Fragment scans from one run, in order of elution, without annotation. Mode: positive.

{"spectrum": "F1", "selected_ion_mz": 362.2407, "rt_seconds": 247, "ms2": [[362.241,1000]]}

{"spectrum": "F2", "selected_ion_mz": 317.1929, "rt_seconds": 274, "ms2": [[315.178,92],[317.193,1000]]}

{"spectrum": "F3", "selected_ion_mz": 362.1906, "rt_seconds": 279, "ms2": [[275.030,350],[359.680,276],[360.183,314],[362.189,1000]]}

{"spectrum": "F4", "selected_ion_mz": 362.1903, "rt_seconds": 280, "ms2": [[245.065,1000]]}

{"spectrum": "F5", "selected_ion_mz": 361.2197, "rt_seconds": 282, "ms2": [[133.086,26],[359.204,80],[361.220,1000]]}

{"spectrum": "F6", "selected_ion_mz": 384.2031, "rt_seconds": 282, "ms2": [[381.699,79],[382.196,92],[384.202,1000]]}

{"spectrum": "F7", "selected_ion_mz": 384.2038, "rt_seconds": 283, "ms2": [[384.202,1000],[384.703,323]]}

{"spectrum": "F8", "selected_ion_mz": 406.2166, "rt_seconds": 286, "ms2": [[277.102,66],[406.217,1000]]}

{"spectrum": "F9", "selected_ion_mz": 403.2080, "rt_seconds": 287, "ms2": [[174.073,603],[177.114,1000],[189.046,644],[218.098,868],[233.068,851],[381.194,885]]}

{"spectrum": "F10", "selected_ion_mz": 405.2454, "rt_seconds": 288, "ms2": [[403.223,57],[403.710,43],[405.245,1000]]}

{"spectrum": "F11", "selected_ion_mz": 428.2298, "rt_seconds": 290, "ms2": [[233.070,73],[243.031,58],[261.040,73],[425.725,52],[428.230,1000]]}

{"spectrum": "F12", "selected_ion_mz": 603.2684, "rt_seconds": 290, "ms2": [[209.047,53],[227.058,325],[228.063,49],[245.070,388],[246.070,78],[263.080,366],[415.162,1000],[416.166,189],[417.169,60],[433.174,47]]}

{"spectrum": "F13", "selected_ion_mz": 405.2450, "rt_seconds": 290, "ms2": [[403.227,52],[405.245,1000]]}

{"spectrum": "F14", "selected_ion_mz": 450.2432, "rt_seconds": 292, "ms2": [[133.086,33],[144.076,25],[177.109,37],[447.236,44],[447.735,73],[450.243,1000]]}

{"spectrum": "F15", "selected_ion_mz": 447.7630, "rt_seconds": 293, "ms2": [[133.087,1000],[144.079,587],[233.066,417]]}

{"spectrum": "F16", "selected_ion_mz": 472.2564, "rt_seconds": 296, "ms2": [[133.083,27],[251.078,23],[277.097,25],[469.248,40],[469.747,58],[470.242,32],[472.256,1000]]}

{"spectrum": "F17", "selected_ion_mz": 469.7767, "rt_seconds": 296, "ms2": [[177.109,1000]]}

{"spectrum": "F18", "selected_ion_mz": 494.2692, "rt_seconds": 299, "ms2": [[133.087,55],[144.078,29],[166.088,22],[177.113,28],[196.086,24],[349.180,25],[491.262,65],[491.762,50],[492.757,22],[494.269,1000]]}

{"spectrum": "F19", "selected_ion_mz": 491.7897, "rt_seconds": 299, "ms2": [[133.085,1000],[166.090,448],[177.110,390]]}

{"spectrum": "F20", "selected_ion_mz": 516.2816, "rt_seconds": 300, "ms2": [[133.085,22],[144.076,40],[166.089,16],[177.110,16],[513.272,38],[513.779,31],[514.276,31],[516.283,1000]]}

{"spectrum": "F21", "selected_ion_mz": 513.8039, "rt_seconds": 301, "ms2": [[133.085,895],[144.075,600],[166.089,398],[177.111,1000],[188.103,445],[218.095,351],[240.116,322],[251.080,313],[375.197,351]]}

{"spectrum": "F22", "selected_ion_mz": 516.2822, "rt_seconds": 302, "ms2": [[133.086,29],[144.077,23],[177.109,23],[233.070,21],[513.282,24],[513.775,36],[516.282,1000]]}

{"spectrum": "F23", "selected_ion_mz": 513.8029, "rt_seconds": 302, "ms2": [[133.087,1000],[177.108,647],[221.137,665]]}

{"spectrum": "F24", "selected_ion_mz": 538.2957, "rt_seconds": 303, "ms2": [[133.086,17],[144.076,19],[177.112,24],[535.284,33],[535.791,28],[536.292,23],[538.295,1000]]}

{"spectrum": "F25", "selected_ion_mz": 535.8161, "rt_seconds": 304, "ms2": [[133.085,945],[166.089,673],[177.112,1000]]}

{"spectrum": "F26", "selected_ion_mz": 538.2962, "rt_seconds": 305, "ms2": [[133.087,70],[144.073,38],[177.055,52],[177.115,39],[221.136,31],[364.220,48],[535.295,48],[535.790,44],[538.296,1000]]}

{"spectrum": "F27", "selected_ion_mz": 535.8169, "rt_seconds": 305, "ms2": [[133.085,1000],[177.113,645]]}

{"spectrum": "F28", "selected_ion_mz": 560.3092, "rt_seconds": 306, "ms2": [[133.087,33],[177.113,33],[557.300,34],[557.803,22],[558.310,15],[560.309,1000]]}

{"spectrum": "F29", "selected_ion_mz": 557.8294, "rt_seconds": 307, "ms2": [[144.076,1000],[166.086,805],[177.111,810],[233.071,651]]}

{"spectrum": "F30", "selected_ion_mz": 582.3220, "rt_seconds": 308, "ms2": [[133.085,25],[144.076,32],[166.085,20],[177.114,21],[233.065,13],[579.313,21],[579.807,41],[580.313,16],[582.321,1000]]}

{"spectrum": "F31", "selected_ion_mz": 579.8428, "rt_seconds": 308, "ms2": [[133.086,570],[144.076,363],[166.090,657],[177.111,1000]]}

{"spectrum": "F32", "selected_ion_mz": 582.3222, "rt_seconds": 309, "ms2": [[133.086,50],[144.075,44],[177.110,61],[579.817,70],[582.321,1000]]}

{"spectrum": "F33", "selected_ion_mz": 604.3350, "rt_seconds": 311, "ms2": [[133.090,20],[144.074,31],[177.116,19],[221.137,21],[601.843,19],[604.336,1000]]}

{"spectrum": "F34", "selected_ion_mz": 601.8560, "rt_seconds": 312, "ms2": [[133.085,1000],[177.111,790]]}

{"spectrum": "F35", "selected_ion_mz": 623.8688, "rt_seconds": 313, "ms2": [[144.079,794],[166.089,969],[177.113,1000],[210.117,981]]}

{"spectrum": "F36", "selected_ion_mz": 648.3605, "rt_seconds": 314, "ms2": [[133.085,23],[166.091,20],[177.112,21],[645.351,65],[646.352,17],[648.361,1000]]}

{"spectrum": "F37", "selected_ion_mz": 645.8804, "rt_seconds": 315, "ms2": [[133.085,690],[144.075,1000],[177.113,845],[644.326,735]]}

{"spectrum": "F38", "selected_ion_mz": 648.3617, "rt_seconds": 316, "ms2": [[133.086,143],[645.349,57],[648.360,1000]]}

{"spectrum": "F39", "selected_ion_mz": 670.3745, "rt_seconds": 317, "ms2": [[133.087,72],[144.073,54],[177.110,75],[670.373,1000]]}

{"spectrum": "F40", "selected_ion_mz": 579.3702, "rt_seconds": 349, "ms2": [[146.093,55],[579.370,1000]]}

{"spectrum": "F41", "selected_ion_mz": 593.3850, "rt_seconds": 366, "ms2": [[133.084,101],[144.073,49],[177.111,96],[593.387,1000]]}

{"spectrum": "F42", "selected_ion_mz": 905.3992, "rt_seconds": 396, "ms2": [[905.399,1000]]}

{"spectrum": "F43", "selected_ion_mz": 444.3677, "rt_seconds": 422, "ms2": [[99.044,153],[109.102,78],[123.117,64],[133.100,76],[245.227,97],[263.236,117],[307.263,1000],[308.264,251],[325.273,151],[444.367,376]]}

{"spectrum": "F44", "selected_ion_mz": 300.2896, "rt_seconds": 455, "ms2": [[104.071,128],[300.289,1000]]}

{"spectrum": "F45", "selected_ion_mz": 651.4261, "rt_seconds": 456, "ms2": [[136.921,70],[154.931,58],[177.947,67],[195.958,49],[213.969,49],[305.108,75],[323.120,104],[341.131,121],[651.429,1000]]}

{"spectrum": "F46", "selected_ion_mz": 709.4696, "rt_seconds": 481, "ms2": [[709.470,1000]]}

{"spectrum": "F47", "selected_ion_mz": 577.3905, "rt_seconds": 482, "ms2": [[576.853,13],[577.392,1000],[577.864,15]]}

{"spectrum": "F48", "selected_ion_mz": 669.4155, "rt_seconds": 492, "ms2": [[133.087,53],[254.247,47],[355.154,141],[357.147,67],[669.418,1000]]}

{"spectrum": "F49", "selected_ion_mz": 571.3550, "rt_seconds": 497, "ms2": [[177.111,53],[569.335,53],[571.354,1000]]}

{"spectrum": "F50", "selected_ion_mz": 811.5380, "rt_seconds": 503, "ms2": [[810.449,48],[811.537,1000]]}

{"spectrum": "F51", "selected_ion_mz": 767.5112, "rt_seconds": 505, "ms2": [[331.177,22],[399.180,19],[765.419,41],[767.511,1000]]}

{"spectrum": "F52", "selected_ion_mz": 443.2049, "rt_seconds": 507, "ms2": [[142.939,211],[144.935,23],[323.260,25],[363.247,70],[364.255,27],[443.205,1000]]}

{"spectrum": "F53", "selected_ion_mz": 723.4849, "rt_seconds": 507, "ms2": [[341.259,51],[437.184,35],[443.204,66],[723.485,1000]]}

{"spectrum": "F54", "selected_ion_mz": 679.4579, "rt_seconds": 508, "ms2": [[341.263,44],[437.187,72],[679.458,1000]]}

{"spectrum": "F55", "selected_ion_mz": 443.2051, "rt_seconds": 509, "ms2": [[133.084,66],[142.938,177],[195.119,46],[283.262,47],[363.251,80],[419.179,54],[443.206,1000]]}

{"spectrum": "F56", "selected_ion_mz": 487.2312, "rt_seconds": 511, "ms2": [[142.938,130],[367.280,95],[368.286,30],[383.157,26],[401.170,25],[407.274,49],[419.178,76],[437.187,43],[485.290,29],[487.232,1000]]}

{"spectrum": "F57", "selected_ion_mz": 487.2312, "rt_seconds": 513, "ms2": [[142.939,108],[365.144,26],[367.281,45],[383.159,32],[401.167,31],[407.271,29],[419.178,61],[437.187,28],[485.289,56],[487.230,1000]]}

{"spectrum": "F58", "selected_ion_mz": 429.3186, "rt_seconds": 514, "ms2": [[309.278,48],[310.309,241],[311.314,45],[429.317,1000]]}

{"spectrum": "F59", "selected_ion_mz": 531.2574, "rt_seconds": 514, "ms2": [[142.937,41],[411.307,104],[451.303,33],[531.258,1000]]}

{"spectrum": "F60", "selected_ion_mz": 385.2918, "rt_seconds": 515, "ms2": [[283.261,167],[297.272,55],[324.325,1000],[325.329,295],[385.293,106]]}

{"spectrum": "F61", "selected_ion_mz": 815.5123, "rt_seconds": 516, "ms2": [[531.256,33],[532.255,26],[815.514,1000]]}

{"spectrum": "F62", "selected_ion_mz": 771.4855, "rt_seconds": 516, "ms2": [[771.485,1000]]}

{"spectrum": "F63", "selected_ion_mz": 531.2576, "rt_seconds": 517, "ms2": [[133.092,19],[142.938,52],[363.251,20],[411.306,118],[412.313,41],[451.295,55],[452.305,22],[531.257,1000]]}

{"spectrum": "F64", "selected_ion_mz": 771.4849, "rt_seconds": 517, "ms2": [[771.486,1000]]}

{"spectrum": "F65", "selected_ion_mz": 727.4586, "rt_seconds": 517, "ms2": [[727.460,1000]]}

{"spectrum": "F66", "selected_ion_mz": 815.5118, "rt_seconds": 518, "ms2": [[531.258,74],[815.510,1000]]}

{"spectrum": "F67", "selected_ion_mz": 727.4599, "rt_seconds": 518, "ms2": [[133.086,16],[723.962,15],[724.478,20],[727.459,1000]]}

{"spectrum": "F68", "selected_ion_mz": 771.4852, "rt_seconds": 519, "ms2": [[133.090,29],[210.114,37],[771.485,1000]]}

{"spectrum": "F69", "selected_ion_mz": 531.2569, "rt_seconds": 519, "ms2": [[142.940,64],[177.114,73],[411.305,107],[529.365,47],[531.256,1000]]}

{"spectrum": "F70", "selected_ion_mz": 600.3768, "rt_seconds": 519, "ms2": [[133.088,42],[177.113,45],[333.187,54],[597.380,57],[598.367,48],[600.376,1000]]}

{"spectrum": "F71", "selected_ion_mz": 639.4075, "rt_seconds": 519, "ms2": [[553.296,19],[639.408,1000]]}

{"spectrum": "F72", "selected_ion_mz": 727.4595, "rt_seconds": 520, "ms2": [[283.260,38],[556.354,22],[723.967,30],[724.473,28],[727.461,1000]]}

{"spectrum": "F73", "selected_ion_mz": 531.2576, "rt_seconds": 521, "ms2": [[102.067,65],[133.083,181],[177.109,152],[283.173,64],[333.186,95],[411.306,118],[451.307,97],[529.374,88],[531.259,1000]]}

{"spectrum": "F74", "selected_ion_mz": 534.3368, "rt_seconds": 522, "ms2": [[177.111,83],[333.189,41],[531.259,164],[531.344,33],[531.387,52],[531.830,41],[532.257,94],[532.391,68],[534.337,1000]]}

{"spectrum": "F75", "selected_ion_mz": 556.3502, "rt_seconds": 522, "ms2": [[133.085,61],[177.114,58],[473.344,1000],[474.348,725],[475.349,137],[553.360,165],[554.357,81],[556.350,532]]}

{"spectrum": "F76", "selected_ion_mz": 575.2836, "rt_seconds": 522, "ms2": [[215.127,146],[247.204,95],[283.262,124],[284.268,59],[291.230,38],[455.333,118],[456.335,45],[495.328,43],[572.448,36],[575.283,1000]]}

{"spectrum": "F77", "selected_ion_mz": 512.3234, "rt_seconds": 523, "ms2": [[133.088,60],[429.317,256],[430.323,104],[431.322,38],[509.331,67],[510.332,36],[512.323,1000]]}

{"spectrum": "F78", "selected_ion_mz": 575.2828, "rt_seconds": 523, "ms2": [[215.128,55],[247.204,33],[283.262,61],[291.228,44],[455.335,164],[456.338,36],[495.321,32],[573.385,26],[573.448,27],[575.284,1000]]}

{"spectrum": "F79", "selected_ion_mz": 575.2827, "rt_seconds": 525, "ms2": [[133.086,23],[189.146,25],[215.127,54],[283.261,52],[284.266,36],[455.333,106],[456.337,62],[495.323,30],[496.332,27],[575.284,1000]]}

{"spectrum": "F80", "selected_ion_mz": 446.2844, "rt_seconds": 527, "ms2": [[346.299,92],[443.278,84],[443.330,107],[443.774,88],[444.332,94],[446.283,1000]]}

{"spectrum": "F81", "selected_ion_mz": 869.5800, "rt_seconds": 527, "ms2": [[133.087,37],[283.263,27],[449.372,28],[575.281,204],[576.286,55],[869.581,1000]]}

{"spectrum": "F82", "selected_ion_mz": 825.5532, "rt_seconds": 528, "ms2": [[825.554,1000]]}

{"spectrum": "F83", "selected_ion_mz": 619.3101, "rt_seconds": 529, "ms2": [[133.086,17],[166.088,8],[177.113,8],[239.086,8],[283.260,29],[499.360,67],[500.364,15],[539.352,8],[617.393,19],[619.310,1000]]}

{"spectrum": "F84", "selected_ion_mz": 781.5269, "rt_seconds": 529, "ms2": [[781.527,1000]]}

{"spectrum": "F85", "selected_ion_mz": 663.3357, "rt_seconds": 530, "ms2": [[133.083,7],[543.387,32],[544.391,11],[562.402,6],[563.397,8],[663.336,1000]]}

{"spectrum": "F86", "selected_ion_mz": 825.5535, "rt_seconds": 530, "ms2": [[283.263,123],[284.264,49],[825.553,1000]]}

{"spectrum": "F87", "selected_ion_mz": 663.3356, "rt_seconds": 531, "ms2": [[133.085,25],[177.112,21],[184.073,51],[283.264,19],[543.388,42],[544.390,14],[562.406,6],[563.402,7],[583.373,8],[663.336,1000]]}

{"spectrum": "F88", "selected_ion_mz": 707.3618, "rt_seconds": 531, "ms2": [[133.084,20],[177.112,16],[283.262,31],[284.267,11],[587.415,29],[588.415,12],[605.426,10],[606.424,15],[607.427,13],[707.362,1000]]}

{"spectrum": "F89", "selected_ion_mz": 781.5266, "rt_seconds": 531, "ms2": [[133.087,28],[177.118,26],[283.261,26],[781.527,1000]]}

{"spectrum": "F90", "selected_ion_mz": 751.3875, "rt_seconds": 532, "ms2": [[133.084,10],[177.110,9],[283.261,21],[631.442,21],[632.437,9],[649.449,20],[650.453,17],[651.454,18],[751.387,1000]]}

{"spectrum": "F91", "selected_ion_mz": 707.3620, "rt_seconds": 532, "ms2": [[124.078,10],[133.087,24],[177.112,9],[184.075,8],[283.263,19],[587.417,39],[605.422,15],[606.427,10],[607.427,19],[707.362,1000]]}

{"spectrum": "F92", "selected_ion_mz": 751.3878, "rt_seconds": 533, "ms2": [[133.086,20],[283.264,13],[631.438,26],[632.438,10],[649.449,20],[650.453,23],[651.455,14],[652.452,9],[751.387,1000]]}

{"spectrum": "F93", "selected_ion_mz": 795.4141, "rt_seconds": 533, "ms2": [[133.086,19],[146.091,21],[166.092,27],[283.262,60],[284.267,14],[675.465,14],[693.478,20],[694.482,27],[695.477,35],[795.413,1000]]}

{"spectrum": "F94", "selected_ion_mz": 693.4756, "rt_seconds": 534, "ms2": [[133.091,14],[177.110,19],[184.073,12],[283.265,20],[693.475,1000]]}

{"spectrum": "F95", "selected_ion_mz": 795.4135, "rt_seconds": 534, "ms2": [[133.085,41],[283.260,34],[284.264,27],[694.478,60],[695.482,48],[795.414,1000]]}

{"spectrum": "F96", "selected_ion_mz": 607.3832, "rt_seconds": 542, "ms2": [[133.084,66],[604.369,41],[605.421,627],[607.381,1000]]}

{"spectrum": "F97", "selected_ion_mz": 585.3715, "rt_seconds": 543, "ms2": [[133.085,27],[144.075,20],[166.090,36],[177.110,42],[333.190,20],[585.371,1000]]}

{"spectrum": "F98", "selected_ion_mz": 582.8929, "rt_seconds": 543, "ms2": [[133.084,947],[177.111,1000],[188.104,445],[282.281,931],[333.187,547]]}

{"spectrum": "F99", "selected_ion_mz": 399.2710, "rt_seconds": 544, "ms2": [[296.294,35],[311.294,326],[312.297,58],[341.266,60],[399.271,1000]]}

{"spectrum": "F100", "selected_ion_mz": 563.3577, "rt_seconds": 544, "ms2": [[133.085,17],[144.073,33],[177.113,32],[333.188,34],[334.194,15],[377.211,17],[560.846,20],[561.396,294],[563.358,1000]]}

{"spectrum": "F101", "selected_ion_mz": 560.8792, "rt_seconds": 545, "ms2": [[133.085,988],[144.075,1000],[166.090,471],[177.111,655],[283.265,778],[333.189,793],[377.215,854]]}

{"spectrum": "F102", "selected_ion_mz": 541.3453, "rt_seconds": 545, "ms2": [[133.085,31],[144.075,26],[177.110,23],[289.160,22],[333.185,10],[377.215,13],[538.332,19],[538.840,12],[539.341,11],[541.345,1000]]}

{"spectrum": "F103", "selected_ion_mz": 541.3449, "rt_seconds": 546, "ms2": [[133.086,23],[144.076,14],[166.090,20],[177.113,20],[221.136,18],[289.163,15],[377.215,13],[538.334,14],[538.837,17],[541.344,1000]]}

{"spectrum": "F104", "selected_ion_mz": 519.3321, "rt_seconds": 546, "ms2": [[133.085,47],[144.076,15],[166.087,14],[177.111,18],[221.135,13],[333.186,15],[516.322,18],[516.823,19],[517.371,275],[519.332,1000]]}

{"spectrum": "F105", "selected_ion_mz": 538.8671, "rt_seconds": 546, "ms2": [[117.090,306],[133.085,869],[144.077,741],[177.112,1000],[221.138,462],[289.163,523],[333.187,541],[377.215,560]]}

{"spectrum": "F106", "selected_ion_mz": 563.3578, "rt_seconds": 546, "ms2": [[144.076,55],[188.102,61],[282.281,61],[561.396,438],[563.357,1000]]}

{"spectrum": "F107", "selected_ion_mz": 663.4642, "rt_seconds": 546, "ms2": [[663.337,20],[663.464,1000]]}

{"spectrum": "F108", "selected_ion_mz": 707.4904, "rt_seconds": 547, "ms2": [[184.072,33],[311.296,28],[705.461,27],[707.490,1000]]}

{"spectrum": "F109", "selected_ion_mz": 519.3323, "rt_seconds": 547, "ms2": [[133.085,33],[166.087,14],[177.110,25],[289.160,16],[333.186,25],[375.195,15],[377.212,18],[516.830,22],[517.370,131],[519.331,1000]]}

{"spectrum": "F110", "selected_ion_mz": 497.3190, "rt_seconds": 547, "ms2": [[133.086,65],[144.077,15],[177.111,47],[178.112,22],[289.161,15],[333.189,28],[377.210,19],[494.311,23],[494.806,34],[497.319,1000]]}

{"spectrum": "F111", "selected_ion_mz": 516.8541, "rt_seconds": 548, "ms2": [[133.086,1000],[144.076,570],[166.087,334],[177.112,693],[188.103,334],[221.137,347],[289.162,385],[333.188,510],[375.200,488],[377.213,323]]}

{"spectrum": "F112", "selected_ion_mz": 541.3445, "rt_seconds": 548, "ms2": [[133.088,44],[333.186,41],[541.345,1000]]}

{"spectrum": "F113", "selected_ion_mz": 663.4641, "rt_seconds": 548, "ms2": [[494.313,23],[663.465,1000]]}

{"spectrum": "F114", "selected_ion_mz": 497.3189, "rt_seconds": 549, "ms2": [[133.086,29],[144.075,24],[177.111,31],[333.191,30],[377.214,24],[435.226,12],[481.263,17],[494.311,22],[494.808,20],[497.318,1000]]}

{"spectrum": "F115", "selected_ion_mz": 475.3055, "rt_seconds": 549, "ms2": [[102.067,16],[133.086,47],[144.076,32],[177.110,46],[289.159,19],[333.185,21],[472.294,24],[472.800,30],[473.343,166],[475.306,1000]]}

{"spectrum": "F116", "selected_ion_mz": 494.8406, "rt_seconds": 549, "ms2": [[133.086,904],[144.074,878],[166.089,430],[177.110,1000],[188.102,296],[289.160,684],[333.188,492],[377.214,310],[419.223,263],[481.262,412]]}

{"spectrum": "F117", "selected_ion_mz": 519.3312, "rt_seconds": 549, "ms2": [[133.087,63],[282.276,61],[517.370,289],[519.331,1000]]}

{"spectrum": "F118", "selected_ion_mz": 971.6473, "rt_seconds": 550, "ms2": [[971.648,1000],[972.123,37]]}

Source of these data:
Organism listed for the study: Homo sapiens
Mass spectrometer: maXis
Preparation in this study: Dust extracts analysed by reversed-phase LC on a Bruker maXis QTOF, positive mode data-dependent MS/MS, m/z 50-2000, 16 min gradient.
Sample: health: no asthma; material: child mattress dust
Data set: Mattress Dust
